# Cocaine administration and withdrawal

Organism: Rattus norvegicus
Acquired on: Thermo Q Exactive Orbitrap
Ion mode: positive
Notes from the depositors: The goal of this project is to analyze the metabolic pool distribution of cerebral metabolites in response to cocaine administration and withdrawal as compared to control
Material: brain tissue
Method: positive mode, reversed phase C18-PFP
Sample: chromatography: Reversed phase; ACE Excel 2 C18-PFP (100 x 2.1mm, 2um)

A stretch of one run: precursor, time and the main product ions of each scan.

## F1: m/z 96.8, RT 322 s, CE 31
> 55.2 / 100
> 79.1 / 18
> 69.2 / 13
> 56.9 / 9
> 97.0 / 7

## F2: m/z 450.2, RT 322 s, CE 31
> 433.1 / 100
> 288.9 / 41
> 432.5 / 24
> 145.0 / 22
> 216.4 / 12
> 361.0 / 8
> 217.1 / 6
> 288.1 / 3
> 360.2 / 2

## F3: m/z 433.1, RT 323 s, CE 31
> 415.9 / 100
> 414.8 / 85
> 401.1 / 70
> 405.4 / 55
> 388.0 / 43
> 373.0 / 42
> 368.2 / 38
> 390.6 / 38
> 418.1 / 31
> 433.2 / 30
> 413.3 / 29
> 416.7 / 29
> 298.7 / 29
> 403.0 / 27
> 371.0 / 26
> 395.0 / 24
> 388.8 / 22
> 370.3 / 22
> 386.2 / 20
> 391.3 / 20
> 404.1 / 20
> 398.2 / 19
> 145.1 / 19
> 324.4 / 18
> 199.2 / 18
> 314.5 / 17
> 217.0 / 16
> 304.2 / 16

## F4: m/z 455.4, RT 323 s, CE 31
> 455.4 / 100
> 437.1 / 83
> 436.4 / 62
> 438.3 / 44
> 384.3 / 23
> 422.3 / 23
> 146.2 / 21
> 291.0 / 21
> 313.5 / 18
> 383.2 / 16
> 424.3 / 14
> 147.2 / 12
> 144.9 / 10
> 307.3 / 10
> 397.5 / 9
> 350.9 / 7
> 394.9 / 6
> 263.0 / 6

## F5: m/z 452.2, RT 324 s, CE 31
> 433.9 / 100
> 289.9 / 17
> 288.9 / 12
> 145.0 / 9
> 361.9 / 6
> 216.6 / 5
> 217.7 / 5
> 435.1 / 4
> 146.1 / 4
> 360.9 / 2

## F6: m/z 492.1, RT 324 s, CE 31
> 459.0 / 100
> 474.6 / 86
> 427.0 / 65
> 482.1 / 34
> 473.5 / 27
> 432.8 / 20
> 472.7 / 18
> 381.3 / 18
> 431.2 / 17
> 445.3 / 17
> 483.0 / 13
> 465.1 / 13
> 475.9 / 12
> 347.3 / 12
> 435.6 / 11
> 460.2 / 11
> 441.1 / 11
> 447.4 / 10
> 289.0 / 10
> 436.9 / 9
> 243.2 / 9
> 471.2 / 9
> 463.3 / 9
> 418.3 / 9
> 444.7 / 8
> 319.7 / 8
> 470.5 / 8
> 348.6 / 7

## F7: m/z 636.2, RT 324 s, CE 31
> 618.3 / 100
> 600.4 / 80
> 617.4 / 64
> 474.2 / 31
> 603.3 / 25
> 563.4 / 21
> 625.9 / 20
> 516.2 / 20
> 604.3 / 19
> 590.6 / 17
> 619.6 / 16
> 602.6 / 16
> 413.4 / 14
> 616.7 / 11
> 567.3 / 10
> 589.1 / 10
> 579.5 / 10
> 352.9 / 9
> 354.8 / 9
> 383.8 / 8
> 599.0 / 8
> 350.9 / 8
> 270.8 / 8
> 309.3 / 8
> 291.2 / 7
> 374.3 / 7
> 562.6 / 7
> 575.8 / 7

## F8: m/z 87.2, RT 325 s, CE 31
> 55.1 / 100
> 69.1 / 87
> 57.0 / 9

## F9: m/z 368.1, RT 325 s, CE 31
> 335.2 / 100
> 349.2 / 100
> 321.1 / 24
> 350.3 / 21
> 336.2 / 19
> 159.2 / 19
> 255.1 / 17
> 241.3 / 15
> 338.9 / 14
> 311.2 / 14
> 307.4 / 13
> 293.4 / 13
> 338.1 / 13
> 339.6 / 12
> 337.1 / 11
> 323.2 / 11
> 325.2 / 11
> 279.2 / 11
> 147.3 / 11
> 324.5 / 10
> 331.3 / 10
> 251.0 / 9
> 312.3 / 9
> 145.2 / 9
> 283.2 / 9
> 306.2 / 8
> 133.2 / 8
> 185.2 / 8

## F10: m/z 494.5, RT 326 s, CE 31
> 476.4 / 100
> 184.1 / 33
> 477.4 / 2
> 482.3 / 2
> 430.6 / 2

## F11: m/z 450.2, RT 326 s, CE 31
> 433.0 / 100
> 288.9 / 41
> 145.1 / 18
> 216.6 / 16
> 432.4 / 13
> 361.0 / 10
> 144.4 / 4
> 359.9 / 2

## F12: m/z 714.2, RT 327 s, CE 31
> 528.9 / 100
> 584.9 / 56
> 473.1 / 39
> 528.2 / 12
> 669.4 / 9
> 343.2 / 5
> 584.0 / 4
> 573.6 / 4
> 344.3 / 4
> 670.5 / 3
> 680.9 / 3
> 681.7 / 3
> 695.0 / 3
> 571.6 / 2
> 696.0 / 2

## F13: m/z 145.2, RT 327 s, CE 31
> 85.1 / 100
> 127.1 / 49
> 86.1 / 8
> 103.1 / 5
> 99.1 / 3

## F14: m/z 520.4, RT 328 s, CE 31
> 502.4 / 100
> 184.1 / 35
> 503.4 / 7
> 391.3 / 5
> 177.1 / 2

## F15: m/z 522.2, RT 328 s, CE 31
> 505.0 / 100
> 288.9 / 54
> 360.9 / 14
> 504.4 / 14
> 216.7 / 14
> 433.0 / 9
> 503.4 / 7
> 432.3 / 4
> 215.8 / 3

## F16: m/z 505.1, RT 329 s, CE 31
> 487.4 / 100
> 473.0 / 64
> 459.2 / 51
> 488.2 / 41
> 475.2 / 39
> 336.5 / 36
> 337.6 / 33
> 445.2 / 30
> 458.4 / 28
> 490.7 / 26
> 461.5 / 26
> 370.8 / 24
> 486.6 / 21
> 503.6 / 20
> 349.5 / 19
> 352.9 / 19
> 369.2 / 16
> 427.6 / 16
> 273.2 / 16
> 351.3 / 16
> 395.2 / 14
> 443.8 / 14
> 209.2 / 14
> 321.4 / 14
> 350.2 / 14
> 432.8 / 14
> 313.0 / 14
> 199.2 / 14

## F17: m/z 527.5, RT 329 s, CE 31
> 508.9 / 100
> 527.6 / 49
> 471.9 / 18
> 510.4 / 16
> 293.0 / 15
> 501.7 / 13
> 509.6 / 11
> 481.1 / 9
> 290.0 / 9
> 455.4 / 9
> 324.7 / 9
> 483.4 / 8
> 490.9 / 7
> 478.5 / 7
> 294.0 / 7
> 482.5 / 7
> 475.0 / 6
> 291.9 / 6
> 199.4 / 6
> 172.0 / 5
> 456.5 / 5
> 145.0 / 5
> 368.5 / 4
> 315.0 / 4
> 494.9 / 4
> 257.9 / 2
> 365.0 / 2

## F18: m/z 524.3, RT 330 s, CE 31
> 505.9 / 100
> 289.9 / 20
> 289.0 / 17
> 507.1 / 9
> 361.8 / 7
> 433.4 / 6
> 434.1 / 4
> 360.9 / 4
> 216.8 / 4
> 217.7 / 4
> 216.1 / 2

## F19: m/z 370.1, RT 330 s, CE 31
> 351.3 / 100
> 353.2 / 79
> 313.2 / 64
> 338.9 / 61
> 311.0 / 45
> 261.3 / 33
> 337.2 / 33
> 352.2 / 27
> 281.2 / 26
> 341.0 / 24
> 325.3 / 24
> 328.7 / 24
> 327.0 / 23
> 370.4 / 22
> 135.1 / 22
> 287.5 / 20
> 340.2 / 18
> 296.4 / 17
> 161.3 / 17
> 316.3 / 17
> 342.6 / 15
> 312.2 / 15
> 323.1 / 15
> 163.2 / 14
> 336.3 / 13
> 212.3 / 13
> 187.2 / 12
> 268.9 / 12

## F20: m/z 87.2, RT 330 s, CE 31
> 55.1 / 100
> 69.2 / 87
> 57.2 / 12

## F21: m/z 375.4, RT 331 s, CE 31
> 357.4 / 100
> 356.5 / 87
> 343.3 / 79
> 329.3 / 56
> 345.0 / 47
> 366.2 / 46
> 301.2 / 46
> 315.1 / 45
> 347.1 / 33
> 358.3 / 33
> 290.3 / 27
> 209.3 / 25
> 314.1 / 24
> 342.2 / 23
> 333.4 / 22
> 330.0 / 22
> 311.0 / 21
> 337.2 / 20
> 318.5 / 20
> 173.2 / 19
> 339.1 / 19
> 245.2 / 18
> 283.5 / 17
> 270.3 / 17
> 359.3 / 16
> 264.0 / 16
> 325.1 / 16
> 277.3 / 15

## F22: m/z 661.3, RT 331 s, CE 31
> 520.5 / 100
> 643.3 / 30
> 586.7 / 4

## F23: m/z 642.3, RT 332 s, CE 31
> 624.2 / 100
> 558.3 / 63
> 606.3 / 41
> 588.3 / 13
> 540.3 / 6
> 625.1 / 3
> 463.3 / 3

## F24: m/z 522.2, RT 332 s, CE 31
> 505.1 / 100
> 184.2 / 87
> 504.3 / 69
> 288.9 / 53
> 360.9 / 19
> 216.8 / 13
> 433.0 / 12
> 177.0 / 7
> 288.2 / 5
> 489.1 / 3
> 194.9 / 3
> 216.0 / 3
> 178.2 / 3
> 233.3 / 2
> 431.8 / 2
> 250.6 / 2

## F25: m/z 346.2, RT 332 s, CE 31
> 329.1 / 100
> 311.3 / 23
> 313.0 / 10
> 285.0 / 5
> 327.3 / 2

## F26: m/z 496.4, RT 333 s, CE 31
> 478.4 / 100
> 184.1 / 36
> 439.2 / 6
> 479.3 / 4
> 440.4 / 2

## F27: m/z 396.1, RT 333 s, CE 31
> 379.3 / 100
> 287.3 / 54
> 269.2 / 17
> 361.2 / 11
> 153.1 / 6
> 203.2 / 3
> 265.0 / 3

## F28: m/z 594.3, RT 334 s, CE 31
> 577.1 / 100
> 288.9 / 72
> 361.0 / 22
> 576.4 / 22
> 433.0 / 21
> 504.9 / 18
> 216.4 / 12
> 288.2 / 7
> 432.3 / 5
> 360.0 / 4
> 217.1 / 4
> 431.5 / 2

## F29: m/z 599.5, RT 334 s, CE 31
> 580.9 / 100
> 582.1 / 45
> 599.5 / 43
> 567.5 / 15
> 549.3 / 13
> 290.4 / 13
> 285.4 / 12
> 563.4 / 11
> 447.4 / 10
> 339.3 / 9
> 527.4 / 9
> 546.4 / 8
> 292.4 / 7
> 291.1 / 6
> 207.6 / 6
> 539.4 / 6
> 317.4 / 6
> 270.6 / 5
> 434.3 / 5
> 349.2 / 5
> 469.1 / 5
> 273.1 / 5
> 299.6 / 5
> 551.9 / 4
> 210.3 / 4
> 340.4 / 4
> 289.3 / 4
> 436.8 / 4

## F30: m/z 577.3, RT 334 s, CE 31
> 544.3 / 100
> 545.3 / 79
> 520.3 / 55
> 559.2 / 51
> 516.9 / 45
> 512.9 / 40
> 560.0 / 34
> 473.3 / 33
> 253.1 / 29
> 558.4 / 25
> 275.0 / 23
> 503.4 / 23
> 455.5 / 23
> 532.0 / 22
> 460.7 / 22
> 185.2 / 20
> 294.2 / 20
> 556.1 / 19
> 547.6 / 18
> 377.6 / 18
> 233.0 / 17
> 505.6 / 16
> 199.2 / 15
> 461.4 / 15
> 541.7 / 14
> 533.2 / 14
> 549.0 / 14
> 501.1 / 13

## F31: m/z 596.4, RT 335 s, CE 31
> 578.2 / 100
> 577.5 / 46
> 288.9 / 35
> 289.9 / 32
> 433.9 / 21
> 506.0 / 16
> 361.9 / 13
> 579.1 / 10
> 216.9 / 8
> 360.5 / 8
> 505.1 / 5
> 361.3 / 4
> 432.9 / 4
> 217.9 / 4
> 432.1 / 4
> 216.0 / 2
> 288.0 / 2
> 290.9 / 2

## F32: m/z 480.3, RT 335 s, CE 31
> 462.1 / 100
> 339.3 / 77
> 419.3 / 8
> 447.2 / 2

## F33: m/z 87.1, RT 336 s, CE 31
> 55.1 / 100
> 69.1 / 54
> 57.1 / 10

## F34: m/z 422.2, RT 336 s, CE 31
> 405.3 / 100
> 313.3 / 30
> 295.4 / 18
> 403.3 / 12
> 387.3 / 10
> 389.3 / 10
> 215.2 / 6
> 347.2 / 6
> 391.2 / 6
> 321.3 / 6
> 390.3 / 6
> 404.2 / 5
> 377.3 / 5
> 379.1 / 4
> 263.2 / 4
> 199.2 / 3
> 203.2 / 3
> 211.2 / 3
> 395.2 / 3
> 360.9 / 3
> 303.1 / 3
> 333.3 / 3
> 323.3 / 3
> 363.2 / 3
> 175.2 / 3
> 385.4 / 3
> 173.3 / 3
> 412.5 / 2

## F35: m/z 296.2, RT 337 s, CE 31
> 279.2 / 100
> 261.2 / 13
> 243.3 / 7
> 232.9 / 3
> 179.2 / 3
> 277.2 / 3
> 263.2 / 3
> 165.1 / 2
> 151.2 / 2
> 137.1 / 2
> 109.1 / 2
> 223.2 / 2

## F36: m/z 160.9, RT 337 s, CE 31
> 129.0 / 100
> 143.1 / 8
> 128.2 / 5
> 142.1 / 2
> 117.1 / 2
> 118.2 / 2

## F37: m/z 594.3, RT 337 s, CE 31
> 577.1 / 100
> 289.1 / 76
> 576.5 / 47
> 561.5 / 34
> 433.0 / 25
> 361.0 / 22
> 504.9 / 22
> 288.4 / 17
> 217.0 / 11
> 432.0 / 11
> 562.4 / 11
> 360.1 / 8
> 309.4 / 8
> 216.3 / 7
> 560.6 / 6
> 575.2 / 5
> 543.5 / 4
> 563.4 / 4
> 503.8 / 4
> 559.4 / 3
> 301.3 / 3
> 365.1 / 2
> 545.4 / 2

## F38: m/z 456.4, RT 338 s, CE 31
> 439.1 / 100

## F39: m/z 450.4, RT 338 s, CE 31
> 433.1 / 100
> 289.1 / 38
> 432.5 / 23
> 145.0 / 21
> 216.7 / 18
> 361.0 / 8
> 288.4 / 7
> 431.4 / 6
> 417.0 / 6
> 403.3 / 5
> 438.1 / 4
> 360.2 / 4
> 417.7 / 4
> 418.5 / 4
> 419.5 / 3
> 404.3 / 2

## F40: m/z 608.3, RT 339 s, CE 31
> 591.2 / 100
> 590.3 / 35
> 589.3 / 20
> 559.3 / 16
> 575.4 / 4
> 572.6 / 3
> 574.6 / 3
> 576.5 / 3
> 353.1 / 2
> 557.5 / 2
> 267.2 / 2
> 463.5 / 2

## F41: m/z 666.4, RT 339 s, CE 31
> 649.1 / 100
> 288.9 / 91
> 433.0 / 29
> 360.9 / 27
> 504.9 / 22
> 577.1 / 17
> 648.5 / 16
> 216.7 / 15
> 431.2 / 14
> 360.2 / 11
> 432.3 / 10
> 504.1 / 6
> 576.1 / 5
> 485.3 / 3
> 287.4 / 3

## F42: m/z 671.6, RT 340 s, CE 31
> 653.0 / 100
> 639.0 / 54
> 344.3 / 46
> 599.5 / 41
> 367.3 / 39
> 507.9 / 39
> 435.2 / 31
> 580.6 / 29
> 481.4 / 26
> 547.5 / 24
> 635.1 / 19
> 639.7 / 18
> 433.2 / 18
> 596.0 / 17
> 641.9 / 17
> 612.6 / 16
> 351.6 / 15
> 616.7 / 15
> 611.6 / 14
> 640.6 / 14
> 305.3 / 13
> 671.6 / 12
> 435.9 / 11
> 293.1 / 11
> 630.7 / 11
> 255.1 / 11
> 525.3 / 11
> 647.2 / 11

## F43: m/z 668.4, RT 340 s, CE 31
> 650.1 / 100
> 289.0 / 36
> 290.0 / 28
> 649.4 / 22
> 432.9 / 21
> 434.0 / 15
> 505.9 / 15
> 361.8 / 13
> 505.0 / 12
> 578.0 / 11
> 361.0 / 11
> 431.3 / 7
> 217.0 / 7
> 577.2 / 6
> 360.3 / 5
> 288.3 / 5
> 216.2 / 4
> 576.3 / 2

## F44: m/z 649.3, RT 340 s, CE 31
> 647.6 / 100
> 631.4 / 43
> 630.5 / 35
> 629.4 / 33
> 321.4 / 32
> 617.1 / 29
> 589.1 / 26
> 603.4 / 24
> 617.9 / 23
> 599.2 / 20
> 305.5 / 19
> 590.1 / 19
> 570.2 / 18
> 639.9 / 17
> 574.1 / 15
> 621.1 / 14
> 327.2 / 14
> 615.8 / 14
> 371.3 / 12
> 562.3 / 12
> 394.9 / 10
> 619.6 / 10
> 593.6 / 10
> 393.3 / 9
> 395.5 / 9
> 601.3 / 9
> 492.1 / 9
> 587.9 / 8

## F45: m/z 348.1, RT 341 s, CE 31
> 331.2 / 100
> 343.2 / 71
> 330.5 / 45
> 291.3 / 45
> 329.2 / 43
> 315.3 / 39
> 223.0 / 38
> 319.0 / 31
> 263.1 / 29
> 297.4 / 27
> 317.1 / 24
> 277.2 / 23
> 305.1 / 23
> 327.1 / 22
> 316.3 / 22
> 260.8 / 17
> 287.0 / 17
> 251.1 / 16
> 302.3 / 14
> 177.2 / 13
> 265.3 / 12
> 289.3 / 12
> 301.3 / 12
> 204.2 / 12
> 203.4 / 11
> 275.1 / 11
> 271.2 / 11
> 339.3 / 11

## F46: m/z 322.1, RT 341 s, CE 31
> 305.3 / 100
> 287.2 / 13
> 221.2 / 11
> 269.2 / 10
> 207.1 / 6
> 235.2 / 4
> 161.2 / 4
> 135.2 / 4
> 223.1 / 3
> 167.2 / 3
> 259.2 / 3
> 151.2 / 3
> 177.2 / 3
> 193.2 / 3
> 175.2 / 3
> 209.2 / 3
> 121.2 / 3
> 149.2 / 3
> 217.3 / 2
> 163.1 / 2
> 191.2 / 2
> 203.2 / 2
> 245.2 / 2

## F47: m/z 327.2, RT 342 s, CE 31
> 309.3 / 100
> 310.3 / 57
> 295.1 / 52
> 327.4 / 26
> 308.3 / 26
> 201.2 / 26
> 294.2 / 25
> 253.1 / 24
> 189.0 / 22
> 199.2 / 19
> 250.9 / 18
> 281.2 / 16
> 325.2 / 16
> 271.3 / 15
> 183.2 / 14
> 267.1 / 14
> 225.1 / 13
> 298.5 / 13
> 151.2 / 12
> 173.1 / 12
> 177.2 / 12
> 203.2 / 12
> 291.1 / 12
> 256.3 / 12
> 175.0 / 11
> 202.0 / 11
> 211.0 / 10
> 187.3 / 10

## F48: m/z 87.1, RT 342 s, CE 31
> 55.1 / 100
> 69.1 / 67
> 57.2 / 8

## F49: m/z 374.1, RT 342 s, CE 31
> 357.1 / 100
> 339.2 / 25

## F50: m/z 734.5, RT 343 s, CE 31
> 701.4 / 100
> 716.3 / 77
> 687.9 / 73
> 715.3 / 70
> 702.4 / 60
> 661.4 / 51
> 717.3 / 48
> 703.7 / 40
> 471.4 / 36
> 670.4 / 33
> 478.3 / 33
> 686.8 / 30
> 689.2 / 29
> 438.9 / 27
> 386.9 / 23
> 427.4 / 23
> 677.6 / 22
> 343.4 / 21
> 675.1 / 21
> 697.5 / 21
> 459.1 / 21
> 603.6 / 21
> 421.2 / 20
> 497.6 / 20
> 658.9 / 20
> 690.1 / 20
> 559.4 / 19
> 672.9 / 19

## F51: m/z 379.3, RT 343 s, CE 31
> 360.9 / 100
> 362.0 / 32
> 346.3 / 27
> 289.0 / 20
> 145.0 / 16
> 290.3 / 11
> 343.2 / 10
> 347.6 / 9
> 371.3 / 8
> 317.5 / 7
> 259.3 / 7
> 228.2 / 7
> 130.2 / 6
> 168.8 / 6
> 264.2 / 5
> 336.2 / 5
> 216.3 / 4
> 322.4 / 3
> 245.1 / 3
> 303.5 / 3
> 294.2 / 3
> 365.1 / 3
> 319.3 / 2
> 351.3 / 2
